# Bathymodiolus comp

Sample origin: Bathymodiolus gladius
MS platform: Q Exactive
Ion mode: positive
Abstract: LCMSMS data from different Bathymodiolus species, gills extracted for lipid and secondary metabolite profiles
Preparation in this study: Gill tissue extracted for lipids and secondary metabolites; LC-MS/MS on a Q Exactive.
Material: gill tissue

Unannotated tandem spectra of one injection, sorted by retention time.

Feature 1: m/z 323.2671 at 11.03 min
59.0500|258; 66.9793|44; 101.0599|68; 112.9577|134; 130.9685|64; 131.0700|67;
232.8349|81; 246.9111|57; 262.2141|1000; 263.2183|52; 294.8358|464; 298.8711|46;
308.2444|57; 323.2657|157

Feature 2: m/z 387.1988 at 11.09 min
59.0500|53; 59.0612|169; 60.0815|69; 89.0602|25; 149.0234|233; 212.9524|124;
247.0952|39; 256.9409|84; 263.0886|46; 274.9528|523; 287.1465|1000; 288.1497|54;
297.1674|55; 387.1968|530

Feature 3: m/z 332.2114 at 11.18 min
98.9846|119; 260.8753|41; 268.2635|123; 269.2668|267; 270.2699|1000; 271.2727|91;
304.8645|47; 332.2125|407

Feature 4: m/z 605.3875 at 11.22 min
91.0391|9; 98.0346|7; 160.0983|7; 194.7696|6; 241.7559|7; 264.2685|54;
282.2786|121; 348.3484|8; 483.7159|8; 605.3871|1000

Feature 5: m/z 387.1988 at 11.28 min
57.0707|22; 59.0498|47; 59.0612|186; 60.0816|97; 149.0232|196; 212.9523|114;
247.0950|62; 256.9407|79; 263.0883|54; 274.9528|450; 287.1465|1000; 288.1501|52;
297.1675|40; 387.1969|532

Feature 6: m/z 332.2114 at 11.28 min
98.9846|134; 260.8748|33; 268.2634|111; 269.2668|290; 270.2698|1000; 271.2728|96;
304.8643|55; 332.2123|446

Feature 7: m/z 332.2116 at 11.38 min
98.9846|140; 260.8750|43; 268.2635|118; 269.2668|287; 270.2698|1000; 271.2726|98;
304.8643|56; 332.2124|453

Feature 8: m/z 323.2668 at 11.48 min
59.0499|307; 101.0599|74; 112.9580|148; 130.9684|84; 232.8350|108; 246.9104|66;
256.8791|56; 262.2142|1000; 263.2177|94; 269.8928|43; 294.8358|460; 295.8372|65;
308.2440|64; 323.2660|158

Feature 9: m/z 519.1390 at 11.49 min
67.0006|131; 67.0046|34; 73.0476|47; 91.0580|262; 149.0447|159; 167.0556|461;
225.0426|40; 239.0943|117; 281.0510|101; 299.0615|1000; 300.0620|113; 344.9757|269;
359.0284|151; 447.2889|87

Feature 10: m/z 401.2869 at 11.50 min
57.0707|10; 59.0499|15; 74.0970|8; 149.0603|10; 168.0772|15; 181.0866|54;
219.1741|58; 255.1572|12; 301.1261|88; 355.1243|13; 355.2098|29; 357.1404|286;
358.1433|24; 401.2882|1000

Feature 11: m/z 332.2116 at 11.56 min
98.9846|133; 260.8748|49; 268.2633|119; 269.2667|283; 270.2698|1000; 271.2725|100;
303.8674|21; 304.8645|63; 332.2122|475

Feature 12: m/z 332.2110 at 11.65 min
98.9845|132; 260.8748|50; 268.2634|113; 269.2666|284; 270.2698|1000; 271.2726|95;
304.8646|57; 332.2122|488

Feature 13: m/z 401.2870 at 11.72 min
57.0707|12; 59.0499|11; 149.0595|9; 168.0766|24; 181.0858|50; 215.0069|10;
219.1742|55; 255.1576|9; 301.1256|75; 329.1926|9; 355.2077|29; 357.1398|287;
358.1427|39; 401.2875|1000

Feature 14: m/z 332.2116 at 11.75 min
98.9845|140; 260.8748|50; 268.2633|115; 269.2666|284; 270.2697|1000; 271.2726|94;
304.8643|61; 332.2122|540

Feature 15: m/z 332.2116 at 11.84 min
98.9846|163; 260.8747|45; 268.2633|116; 269.2667|276; 270.2699|1000; 271.2726|100;
303.8675|22; 304.8648|71; 332.2124|520

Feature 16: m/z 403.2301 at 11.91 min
59.0499|19; 89.0600|6; 149.0594|7; 181.0859|27; 219.1741|25; 229.1039|18;
287.1464|26; 313.1960|28; 331.2090|45; 343.2079|16; 345.1873|21; 359.1373|109;
360.1389|22; 403.2295|1000

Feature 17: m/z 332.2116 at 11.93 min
98.9846|169; 260.8749|52; 268.2635|111; 269.2668|297; 270.2698|1000; 271.2725|93;
303.8676|21; 304.8648|57; 332.2123|509

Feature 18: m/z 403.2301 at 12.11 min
89.0604|5; 181.0858|20; 219.1741|33; 229.1054|18; 255.1565|8; 266.8964|7;
287.1462|20; 313.1972|42; 331.2082|53; 343.2090|10; 345.1876|35; 359.1372|126;
360.1385|24; 403.2296|1000

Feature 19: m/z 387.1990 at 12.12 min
57.0707|37; 59.0499|55; 59.0612|158; 60.0816|111; 149.0235|154; 212.9529|123;
247.0941|82; 256.9415|83; 263.0898|79; 274.9530|466; 287.1464|1000; 288.1499|23;
297.1678|46; 387.1968|556

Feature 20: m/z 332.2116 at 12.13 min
98.9846|155; 260.8749|51; 268.2635|112; 269.2668|278; 270.2699|1000; 271.2728|102;
303.8676|22; 304.8643|54; 332.2124|580

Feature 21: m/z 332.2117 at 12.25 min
91.0546|21; 98.9845|174; 240.2682|23; 260.8744|56; 268.2633|109; 269.2667|276;
270.2697|1000; 271.2725|98; 303.8671|22; 304.8647|68; 332.2122|619

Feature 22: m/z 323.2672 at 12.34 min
59.0500|214; 101.0602|68; 112.9577|113; 130.9685|49; 131.0706|47; 232.8354|65;
246.9105|54; 256.8792|46; 262.2141|1000; 263.2177|80; 294.8360|433; 295.8383|49;
308.2440|50; 323.2655|128

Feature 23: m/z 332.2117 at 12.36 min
91.0546|28; 98.9845|171; 240.2685|26; 260.8747|57; 268.2635|117; 269.2667|280;
270.2698|1000; 271.2725|90; 303.8670|26; 304.8644|61; 332.2122|612

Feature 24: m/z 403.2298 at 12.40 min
181.0855|23; 219.1741|26; 229.1044|17; 255.1561|17; 287.1458|20; 298.8701|7;
313.1981|42; 331.2084|34; 343.2083|19; 345.1872|28; 359.1371|125; 360.1382|25;
371.2047|7; 403.2294|1000

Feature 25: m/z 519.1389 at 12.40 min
66.9570|100; 66.9609|45; 73.0472|79; 91.0579|290; 149.0446|131; 167.0554|419;
225.0426|70; 239.0938|44; 281.0504|117; 299.0616|1000; 300.0616|93; 344.9772|232;
359.0286|108; 447.2916|127

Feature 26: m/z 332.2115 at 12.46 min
91.0547|27; 98.9846|173; 240.2682|27; 259.8773|24; 260.8746|68; 268.2635|126;
269.2668|292; 270.2698|1000; 271.2727|88; 303.8664|26; 304.8648|67; 332.2124|654

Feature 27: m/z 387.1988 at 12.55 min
59.0499|67; 59.0612|154; 60.0815|98; 149.0232|181; 212.9525|87; 247.0951|68;
256.9420|84; 263.0882|82; 274.9528|391; 278.8704|29; 287.1465|1000; 288.1512|62;
297.1668|61; 387.1968|610

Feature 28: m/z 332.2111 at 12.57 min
91.0546|34; 98.9846|162; 240.2687|35; 259.8770|22; 260.8748|73; 268.2633|112;
269.2668|277; 270.2698|1000; 271.2727|103; 303.8676|26; 304.8646|78; 332.2123|682

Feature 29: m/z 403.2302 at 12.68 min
59.0499|8; 181.0854|35; 219.1748|26; 229.1042|25; 255.1564|7; 285.0085|6;
287.1460|22; 313.1983|32; 331.2089|44; 345.1889|25; 359.1366|119; 360.1386|10;
371.2067|7; 403.2294|1000

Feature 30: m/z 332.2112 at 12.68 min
91.0547|34; 98.9846|189; 240.2687|42; 259.8779|22; 260.8753|73; 268.2635|122;
269.2668|295; 270.2699|1000; 271.2725|104; 286.8535|22; 303.8665|28; 304.8644|73;
332.2123|669

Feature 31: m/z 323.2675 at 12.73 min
59.0500|218; 101.0602|55; 112.9578|102; 130.9683|71; 131.0704|48; 232.8345|56;
246.9106|44; 250.8459|35; 262.2142|1000; 263.2183|85; 264.2297|47; 294.8357|422;
295.8358|36; 323.2666|161

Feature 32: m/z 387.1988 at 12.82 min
59.0499|72; 59.0612|118; 60.0815|68; 149.0234|195; 212.9523|94; 229.1054|27;
247.0942|78; 256.9426|71; 263.0899|80; 274.9527|390; 278.8691|44; 287.1464|1000;
288.1506|64; 387.1968|598

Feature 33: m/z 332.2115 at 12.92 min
91.0546|41; 98.9846|198; 240.2687|41; 259.8778|23; 260.8748|80; 268.2634|126;
269.2668|284; 270.2698|1000; 271.2729|101; 286.8554|24; 303.8662|29; 304.8647|86;
332.2122|712

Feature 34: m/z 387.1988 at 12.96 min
57.0707|25; 59.0500|78; 59.0612|160; 60.0816|112; 149.0236|176; 212.9526|79;
247.0950|78; 256.9424|67; 263.0901|77; 274.9530|358; 287.1464|1000; 288.1503|48;
297.1673|54; 387.1965|571

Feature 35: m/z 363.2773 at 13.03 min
59.0499|41; 89.0604|39; 266.2476|721; 267.2525|41; 297.0647|41; 302.2244|1000;
303.2286|64; 363.2790|53

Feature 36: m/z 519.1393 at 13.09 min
73.0474|52; 91.0579|320; 149.0448|177; 167.0557|397; 225.0433|35; 239.0947|96;
281.0498|110; 299.0617|1000; 300.0619|111; 344.9762|292; 345.1887|29; 359.0264|154;
415.0382|32; 447.2918|52

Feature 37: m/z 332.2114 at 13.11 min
91.0546|45; 98.9846|201; 240.2684|55; 259.8784|21; 260.8748|59; 268.2633|118;
269.2668|283; 270.2699|1000; 271.2727|94; 286.8536|21; 303.8672|32; 304.8648|87;
332.2124|775

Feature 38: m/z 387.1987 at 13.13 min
59.0499|62; 59.0612|110; 60.0815|84; 66.9777|56; 149.0234|155; 212.9525|88;
247.0951|40; 256.9435|51; 263.0894|58; 274.9529|336; 287.1464|1000; 288.1508|45;
297.1676|41; 387.1970|563

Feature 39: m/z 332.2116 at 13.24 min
91.0546|48; 98.9846|214; 240.2686|60; 260.8747|83; 268.2635|116; 269.2668|292;
270.2699|1000; 271.2727|91; 286.8537|25; 303.8672|29; 304.8647|96; 332.2125|740

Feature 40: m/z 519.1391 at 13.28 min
73.0473|43; 91.0579|298; 149.0448|129; 167.0555|375; 184.0732|36; 223.0639|34;
239.0943|39; 281.0497|130; 299.0616|1000; 300.0628|115; 344.9761|224; 359.0285|128;
415.0358|84; 447.2923|52

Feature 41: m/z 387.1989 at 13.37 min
59.0500|81; 59.0612|141; 60.0814|84; 149.0233|159; 212.9526|88; 247.0940|84;
256.9412|95; 263.0890|62; 274.9530|386; 287.1464|1000; 288.1498|42; 297.1689|54;
387.1971|606

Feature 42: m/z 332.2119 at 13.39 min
91.0546|57; 98.9846|208; 176.9886|23; 240.2686|59; 259.8779|23; 260.8747|81;
268.2636|120; 269.2668|272; 270.2699|1000; 271.2728|104; 286.8538|21; 303.8673|27;
304.8646|82; 332.2124|786

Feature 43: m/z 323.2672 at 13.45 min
59.0500|220; 101.0601|38; 112.9580|85; 130.9684|44; 131.0706|53; 232.8361|54;
246.9112|48; 256.8787|38; 262.2141|1000; 263.2174|65; 294.8357|425; 295.8369|50;
308.2434|47; 323.2655|145

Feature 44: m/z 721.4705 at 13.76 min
63.9058|8; 259.3242|11; 358.8437|11; 443.4946|10; 721.4708|1000

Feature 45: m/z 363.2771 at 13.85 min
57.0706|24; 59.0500|46; 66.9777|70; 71.0862|23; 89.0601|89; 266.2479|829;
267.2518|60; 297.0652|58; 302.2244|1000; 303.2272|81; 336.8045|39; 363.2787|49

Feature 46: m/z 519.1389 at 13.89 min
73.0472|75; 91.0579|279; 149.0450|128; 167.0555|348; 225.0428|32; 239.0950|85;
246.9100|26; 281.0510|104; 287.1469|27; 299.0616|1000; 300.0624|83; 344.9760|236;
359.0274|171; 415.0365|27

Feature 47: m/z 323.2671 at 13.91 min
59.0499|276; 101.0599|68; 112.9577|119; 130.9679|63; 131.0698|67; 232.8349|74;
246.9104|43; 262.2141|1000; 263.2175|75; 269.8931|42; 294.8359|403; 295.8376|55;
308.2428|48; 323.2662|161

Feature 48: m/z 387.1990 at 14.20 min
59.0500|138; 59.0611|142; 60.0816|107; 85.0291|22; 149.0232|136; 212.9528|82;
247.0941|42; 256.9423|64; 263.0881|69; 274.9530|312; 287.1465|1000; 288.1512|49;
297.1666|60; 387.1967|532

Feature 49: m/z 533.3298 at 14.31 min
89.0598|20; 169.8871|21; 177.0777|17; 265.1306|21; 274.8711|33; 420.2362|19;
487.3244|74; 533.3317|1000

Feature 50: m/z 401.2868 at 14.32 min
74.0971|7; 85.0290|42; 86.0323|24; 149.0592|9; 168.0770|10; 181.0858|41;
219.1745|49; 255.1564|13; 301.1249|75; 355.1222|11; 355.2093|29; 357.1399|197;
358.1432|13; 401.2875|1000

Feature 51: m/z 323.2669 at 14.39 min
59.0499|231; 101.0601|41; 112.9577|104; 130.9682|52; 131.0707|60; 232.8354|66;
262.2141|1000; 263.2174|75; 264.2300|44; 294.8356|403; 295.8363|40; 298.8724|41;
308.2435|39; 323.2655|162

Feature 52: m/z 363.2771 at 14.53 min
89.0601|43; 98.9849|22; 266.2477|884; 267.2512|55; 297.0645|65; 302.2244|1000;
303.2293|75; 336.8035|48; 363.2799|24

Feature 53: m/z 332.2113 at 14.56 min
91.0547|59; 98.9847|234; 190.9530|32; 240.2687|57; 259.8777|33; 260.8749|95;
268.2635|122; 269.2668|289; 270.2699|1000; 271.2727|91; 286.8541|29; 303.8665|35;
304.8650|118; 332.2125|931

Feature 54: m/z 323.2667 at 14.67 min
59.0499|207; 101.0602|68; 112.9580|97; 130.9684|50; 232.8362|75; 246.9113|44;
262.2141|1000; 263.2172|74; 269.8932|47; 276.8249|48; 294.8356|425; 295.8372|53;
308.2440|44; 323.2659|151

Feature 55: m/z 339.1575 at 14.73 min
59.0499|153; 60.0815|24; 83.0861|36; 85.0288|34; 87.0445|33; 101.0601|104;
115.0756|26; 142.9385|1000; 230.9326|23; 262.8837|55; 270.8757|102; 278.2098|101;
302.8676|36; 339.1560|520

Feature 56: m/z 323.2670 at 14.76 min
59.0499|270; 101.0602|49; 112.9578|97; 130.9688|41; 131.0704|61; 232.8352|78;
250.8465|39; 256.8795|38; 262.2142|1000; 263.2181|83; 269.8928|47; 294.8360|434;
295.8377|42; 323.2651|143

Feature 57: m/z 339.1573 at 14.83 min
57.0707|31; 59.0499|168; 60.0815|25; 66.9531|103; 69.0706|26; 101.0601|79;
142.9385|1000; 258.8762|31; 262.8825|53; 270.8767|91; 277.1945|27; 278.2102|104;
302.8658|28; 339.1565|551

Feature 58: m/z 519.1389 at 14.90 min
73.0472|72; 91.0579|361; 149.0445|127; 167.0554|411; 228.8996|117; 239.0945|133;
246.9100|204; 281.0500|110; 299.0614|1000; 300.0616|113; 344.9759|217; 359.0276|153;
415.0362|35; 447.2913|79

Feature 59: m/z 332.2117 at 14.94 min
91.0546|51; 98.9846|263; 172.9426|75; 190.9534|75; 240.2685|49; 260.8747|102;
268.2634|115; 269.2669|292; 270.2698|1000; 271.2726|106; 286.8542|33; 303.8664|42;
304.8646|123; 332.2122|951

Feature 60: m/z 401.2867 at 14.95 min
57.0706|13; 71.0861|12; 125.9538|14; 181.0861|45; 219.1746|46; 255.1568|16;
301.1255|93; 339.1870|12; 355.2089|37; 357.1397|253; 357.1820|12; 358.1412|38;
373.1938|41; 401.2875|1000

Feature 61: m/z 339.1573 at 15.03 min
57.0707|27; 59.0499|99; 66.9179|39; 66.9218|57; 89.0601|21; 101.0601|61;
117.0913|23; 142.9386|1000; 262.8831|23; 270.8766|103; 277.1933|21; 278.2099|49;
302.8668|23; 339.1568|508

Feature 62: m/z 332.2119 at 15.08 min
91.0546|44; 98.9846|265; 190.9530|42; 240.2688|47; 259.8783|34; 260.8747|118;
268.2633|117; 269.2666|290; 270.2699|1000; 271.2729|107; 286.8539|44; 303.8670|41;
304.8647|119; 332.2123|974

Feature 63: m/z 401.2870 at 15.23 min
57.0707|13; 59.0498|26; 89.0601|10; 149.0597|14; 168.0766|12; 181.0857|54;
219.1745|43; 255.1583|12; 301.1254|111; 321.1793|9; 355.2079|31; 357.1401|264;
358.1442|41; 401.2874|1000

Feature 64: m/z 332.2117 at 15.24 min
91.0546|49; 98.9846|247; 176.9894|21; 240.2684|42; 259.8772|31; 260.8746|105;
268.2634|114; 269.2667|281; 270.2698|943; 271.2726|91; 286.8531|31; 303.8676|33;
304.8645|121; 332.2122|1000

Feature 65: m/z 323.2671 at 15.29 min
59.0500|196; 101.0602|49; 112.9580|89; 131.0703|40; 232.8355|64; 262.2142|1000;
263.2171|88; 269.8936|43; 276.8254|49; 294.8359|422; 295.8376|44; 300.8694|40;
308.2429|56; 323.2664|160

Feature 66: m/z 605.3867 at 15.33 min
93.9464|9; 161.8886|10; 371.1506|12; 386.7722|10; 605.3867|1000

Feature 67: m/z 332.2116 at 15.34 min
58.0660|20; 91.0546|41; 98.9846|254; 240.2685|40; 259.8776|34; 260.8747|106;
268.2635|115; 269.2668|263; 270.2699|906; 271.2725|82; 286.8541|33; 303.8668|40;
304.8647|127; 332.2124|1000

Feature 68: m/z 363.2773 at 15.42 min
59.0499|54; 89.0604|25; 266.2480|960; 267.2518|72; 272.8732|28; 297.0649|77;
302.2245|1000; 303.2282|71; 327.3011|24; 336.8042|53; 363.2810|28

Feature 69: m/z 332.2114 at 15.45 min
91.0546|44; 98.9846|240; 176.9888|23; 240.2690|47; 259.8773|36; 260.8749|112;
268.2635|112; 269.2668|275; 270.2699|994; 271.2727|93; 286.8542|42; 303.8668|48;
304.8646|139; 332.2123|1000

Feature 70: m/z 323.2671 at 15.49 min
59.0500|250; 101.0602|57; 112.9578|76; 131.0701|58; 232.8353|64; 250.8468|41;
256.8799|37; 262.2142|1000; 263.2180|78; 264.2290|37; 269.8918|50; 294.8356|419;
295.8374|38; 323.2655|140

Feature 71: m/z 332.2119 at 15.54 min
91.0547|34; 98.9847|267; 190.9531|23; 240.2690|41; 259.8783|29; 260.8749|100;
268.2635|106; 269.2669|254; 270.2700|948; 271.2728|102; 286.8542|43; 303.8676|40;
304.8648|137; 332.2125|1000

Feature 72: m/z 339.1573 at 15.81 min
57.0707|43; 59.0500|205; 87.0445|47; 101.0602|139; 117.0910|36; 142.9386|1000;
217.0844|185; 230.9332|48; 262.8831|39; 270.8770|147; 277.1948|41; 278.2099|111;
302.8680|54; 339.1573|483

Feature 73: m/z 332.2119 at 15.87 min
91.0545|37; 98.9846|269; 190.9533|29; 240.2689|33; 259.8768|32; 260.8747|109;
268.2634|114; 269.2668|262; 270.2699|968; 271.2725|92; 286.8538|33; 303.8672|39;
304.8648|111; 332.2123|1000

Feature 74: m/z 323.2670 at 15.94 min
59.0500|220; 101.0603|54; 112.9580|89; 131.0707|45; 232.8354|70; 246.9115|48;
262.2142|1000; 263.2177|76; 264.2304|40; 269.8936|47; 294.8358|453; 295.8362|59;
308.2442|47; 323.2677|141

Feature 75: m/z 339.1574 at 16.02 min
57.0707|39; 59.0499|245; 95.0858|37; 101.0599|167; 117.0912|43; 142.9385|1000;
217.0834|284; 230.9333|41; 262.8848|90; 270.8767|176; 278.2090|136; 302.8677|97;
324.8488|41; 339.1555|532

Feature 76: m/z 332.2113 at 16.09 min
91.0548|40; 98.9846|244; 190.9527|24; 240.2687|31; 259.8781|37; 260.8748|103;
268.2635|111; 269.2668|263; 270.2699|921; 271.2727|87; 286.8535|39; 303.8673|46;
304.8646|117; 332.2123|1000

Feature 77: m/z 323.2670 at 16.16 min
59.0500|237; 101.0600|77; 112.9578|116; 130.9684|44; 131.0704|37; 232.8346|72;
262.2142|1000; 263.2188|70; 264.2296|42; 269.8936|39; 294.8358|450; 295.8366|60;
308.2445|38; 323.2660|142

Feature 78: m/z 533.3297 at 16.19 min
107.9412|13; 164.0240|13; 344.1009|13; 487.3181|56; 533.3251|1000

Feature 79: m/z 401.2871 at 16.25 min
57.0707|14; 59.0499|20; 74.0969|19; 149.0594|17; 181.0862|61; 219.1747|72;
255.1568|16; 283.2621|41; 301.1260|152; 339.1837|18; 355.2075|56; 357.1402|298;
358.1446|21; 401.2877|1000

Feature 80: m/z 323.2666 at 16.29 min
59.0499|214; 101.0601|66; 112.9579|81; 130.9685|47; 131.0703|40; 232.8351|72;
246.9105|39; 250.8461|42; 262.2141|1000; 263.2176|75; 269.8936|59; 294.8355|429;
295.8369|52; 323.2660|136

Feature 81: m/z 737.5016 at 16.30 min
57.8256|11; 66.7559|128; 84.4814|13; 105.5804|11; 146.3014|11; 229.5089|12;
413.2395|12; 657.8920|13; 737.5023|1000

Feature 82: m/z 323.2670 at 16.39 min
59.0500|185; 66.9548|57; 101.0602|41; 112.9577|71; 131.0705|40; 232.8363|60;
246.9101|40; 262.2141|1000; 263.2175|71; 269.8925|44; 294.8357|417; 295.8359|61;
308.2450|38; 323.2657|135

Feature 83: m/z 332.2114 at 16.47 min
91.0546|32; 98.9845|248; 176.9887|23; 240.2691|32; 259.8773|35; 260.8748|106;
268.2636|105; 269.2667|266; 270.2698|909; 271.2727|90; 286.8544|39; 303.8671|47;
304.8647|131; 332.2122|1000

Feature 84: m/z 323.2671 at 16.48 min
59.0500|246; 101.0599|57; 112.9578|90; 131.0705|46; 232.8351|78; 246.9106|55;
250.8457|48; 262.2141|1000; 263.2170|77; 269.8934|42; 276.8259|45; 294.8359|428;
295.8373|53; 323.2664|163

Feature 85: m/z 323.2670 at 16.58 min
59.0499|226; 67.0450|44; 101.0602|48; 112.9580|83; 130.9684|52; 232.8359|67;
262.2142|1000; 263.2173|73; 264.2304|43; 269.8928|52; 294.8358|418; 295.8366|49;
308.2426|59; 323.2658|155

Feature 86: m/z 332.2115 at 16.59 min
66.9536|21; 91.0547|31; 98.9846|232; 240.2680|38; 259.8779|49; 260.8751|119;
268.2634|98; 269.2668|246; 270.2699|861; 271.2726|82; 286.8542|32; 303.8678|40;
304.8648|126; 332.2124|1000

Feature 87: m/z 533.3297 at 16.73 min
86.0963|11; 104.1068|13; 122.8890|12; 292.9652|12; 453.2521|20; 487.3181|51;
533.3258|1000

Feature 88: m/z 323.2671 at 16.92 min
59.0499|198; 101.0600|67; 112.9579|69; 131.0704|41; 232.8354|65; 246.9108|41;
250.8466|41; 262.2140|1000; 263.2174|62; 264.2286|42; 276.8245|39; 294.8355|334;
308.2435|47; 323.2669|134

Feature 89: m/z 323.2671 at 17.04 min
59.0499|205; 66.8965|51; 112.9579|70; 131.0708|52; 232.8356|69; 246.9105|41;
262.2141|1000; 263.2178|85; 264.2294|48; 269.8923|45; 294.8358|375; 295.8382|45;
308.2419|66; 323.2660|138

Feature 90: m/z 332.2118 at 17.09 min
91.0547|28; 98.9846|236; 176.9895|19; 240.2689|24; 259.8781|42; 260.8747|99;
268.2635|100; 269.2667|239; 270.2698|827; 271.2728|83; 286.8542|30; 303.8674|41;
304.8646|124; 332.2122|1000

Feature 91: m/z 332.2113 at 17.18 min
91.0547|25; 98.9845|233; 176.9887|22; 240.2688|32; 259.8780|35; 260.8745|96;
268.2631|105; 269.2666|252; 270.2697|881; 271.2725|89; 286.8540|35; 303.8672|34;
304.8644|133; 332.2122|1000
